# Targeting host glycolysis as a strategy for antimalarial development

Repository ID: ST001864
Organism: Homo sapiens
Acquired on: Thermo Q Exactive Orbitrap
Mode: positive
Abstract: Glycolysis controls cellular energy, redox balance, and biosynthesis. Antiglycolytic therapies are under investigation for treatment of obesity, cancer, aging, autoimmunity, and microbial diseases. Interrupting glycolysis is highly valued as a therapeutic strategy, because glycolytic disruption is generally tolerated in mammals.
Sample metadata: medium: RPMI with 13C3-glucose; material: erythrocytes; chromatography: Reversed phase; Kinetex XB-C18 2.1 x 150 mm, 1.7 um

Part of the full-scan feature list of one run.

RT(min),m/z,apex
2.15,170.097,8.5e4
2.15,121.967,5.6e4
2.15,73.048,5.5e4
2.15,157.086,5.0e4
2.16,156.077,6.7e4
2.18,129.054,1.0e5
2.18,156.066,6.4e4
2.19,275.889,7.9e4
2.19,172.097,7.8e4
2.20,161.060,6.5e4
2.21,116.090,7.1e4
2.21,156.042,6.8e4
2.23,142.098,8.2e4
2.23,129.054,7.8e4
2.23,87.005,6.9e4
2.23,175.108,6.5e4
2.24,85.041,8.6e4
2.24,185.984,7.6e4
2.25,171.113,7.0e4
2.25,255.232,6.9e4
2.25,149.045,6.9e4
2.26,140.962,8.7e4
2.26,101.035,6.4e4
2.26,126.092,5.3e4
2.27,142.967,1.1e5
2.27,154.967,9.9e4
2.27,86.033,7.3e4
2.27,114.966,5.3e4
2.28,163.940,2.8e5
2.28,233.113,1.3e5
2.28,164.071,1.0e5
2.28,120.981,9.6e4
2.28,219.175,7.5e4
2.28,181.951,7.2e4
2.28,103.051,7.2e4
2.28,76.999,6.7e4
2.28,187.134,5.5e4
2.29,125.964,7.7e4
2.29,168.066,7.1e4
2.29,142.061,6.7e4
2.29,236.975,6.2e4
2.29,185.129,6.2e4
2.29,145.035,6.1e4
2.30,199.988,2.7e5
2.31,163.148,7.4e4
2.32,79.041,1.5e5
2.32,140.071,1.3e5
2.32,108.045,7.5e4
2.32,181.159,7.5e4
2.32,327.008,6.0e4
2.32,144.081,5.8e4
2.32,148.116,5.7e4
2.33,317.115,2.4e5
2.33,136.953,1.4e5
2.33,221.973,7.4e4
2.33,103.059,6.1e4
2.33,158.118,6.0e4
2.34,99.532,2.2e5
2.34,191.082,8.1e4
2.35,193.144,7.5e4
2.38,156.042,7.6e4
2.38,192.160,6.5e4
2.39,125.961,2.4e5
2.39,116.967,2.0e5
2.39,161.012,1.0e5
2.39,245.079,9.3e4
2.39,98.014,9.1e4
2.39,79.520,8.8e4
2.39,112.967,8.1e4
2.39,152.128,7.5e4
2.39,128.020,7.0e4
2.40,201.008,1.0e5
2.40,158.003,9.9e4
2.40,275.889,8.5e4
2.40,82.538,8.0e4
2.40,189.128,7.7e4
2.40,72.938,7.7e4
2.40,189.066,6.9e4
2.40,229.216,6.0e4
2.40,141.055,5.9e4
2.41,200.972,2.3e5
2.41,153.956,1.9e5
2.41,303.884,1.4e5
2.41,163.965,1.1e5
2.41,140.962,1.1e5
2.41,191.164,9.5e4
2.41,334.042,8.7e4
2.41,241.216,8.0e4
2.41,159.965,7.1e4
2.41,181.951,6.7e4
2.41,377.263,6.3e4
2.41,182.093,5.8e4
2.42,107.951,2.6e5
2.42,185.984,9.8e4
2.42,120.024,9.7e4
2.42,122.020,9.6e4
2.42,89.941,8.8e4
2.42,103.000,7.4e4
2.43,103.051,7.2e4
2.43,91.058,6.1e4
2.43,174.132,6.1e4
2.45,145.955,1.2e5
2.45,140.996,1.2e5
2.45,162.968,8.9e4
2.45,484.117,8.6e4
2.45,187.134,7.6e4
2.45,146.996,7.5e4
2.45,131.071,7.0e4
2.45,287.162,6.7e4
2.45,69.034,5.8e4
2.46,186.981,2.7e5
2.46,143.959,2.5e5
2.46,326.057,2.3e5
2.46,156.966,1.6e5
2.46,144.957,1.1e5
2.46,129.054,1.1e5
2.46,116.002,1.0e5
2.46,150.014,9.2e4
2.46,131.123,7.8e4
2.46,117.935,7.6e4
2.46,75.058,6.3e4
2.47,161.970,2.7e5
2.47,79.002,1.3e5
2.48,181.086,7.9e4
2.48,161.060,6.9e4
2.49,185.129,6.4e4
2.50,144.982,1.2e5
2.50,126.956,9.8e4
2.51,91.028,1.4e5
2.51,156.991,1.1e5
2.51,183.175,6.1e4
2.51,165.983,5.6e4
2.53,102.536,7.6e4
2.54,195.994,6.7e4
2.56,131.123,7.3e4
2.56,185.965,7.0e4
2.56,183.113,6.0e4
2.57,162.998,6.2e4
2.58,234.957,9.4e4
2.58,157.086,5.6e4
2.59,140.046,6.6e4
2.59,145.035,6.4e4
2.59,131.071,6.1e4
2.61,238.928,2.6e5
2.61,193.930,2.5e5
2.61,252.944,6.4e4
2.62,223.169,5.5e4
2.64,193.144,6.7e4
2.64,155.118,6.2e4
2.64,348.070,6.0e4
2.64,204.087,5.9e4
2.66,210.933,2.1e5
2.66,211.941,1.2e5
2.67,291.907,5.7e4
2.68,236.957,1.4e5
2.69,218.984,2.0e5
2.69,215.912,1.1e5
2.69,252.918,1.1e5
2.69,223.963,9.0e4
2.70,213.941,1.4e5
2.70,275.935,1.4e5
2.70,136.931,1.2e5
2.70,261.037,1.1e5
2.70,228.899,1.0e5
2.70,195.931,8.1e4
2.70,133.927,7.9e4
2.70,131.123,7.1e4
2.70,197.190,6.8e4
2.70,100.080,6.5e4
2.70,166.050,5.5e4
2.71,120.967,1.0e5
2.71,87.064,5.4e4
2.71,190.963,5.2e4
2.72,129.055,9.8e4
2.72,229.907,8.7e4
2.72,192.160,7.1e4
2.73,174.953,5.6e4
2.74,173.021,9.3e4
2.74,263.053,6.6e4
2.75,97.077,5.8e4
2.75,371.315,5.1e4
2.76,131.049,6.6e4
2.78,142.123,5.0e4
2.81,131.123,7.2e4
2.81,176.953,5.5e4
2.81,178.123,4.7e4
2.82,105.037,1.5e5
2.84,79.027,2.5e5
2.84,191.107,5.8e4
2.84,148.116,5.1e4
2.84,131.049,4.9e4
2.86,170.958,6.1e4
2.86,284.961,5.2e4
2.86,120.045,4.6e4
2.86,113.024,4.3e4
2.90,178.058,4.8e4
2.90,159.102,4.3e4
2.91,324.217,6.0e4
2.94,257.247,4.9e4
2.95,178.123,4.8e4
2.96,152.115,5.0e4
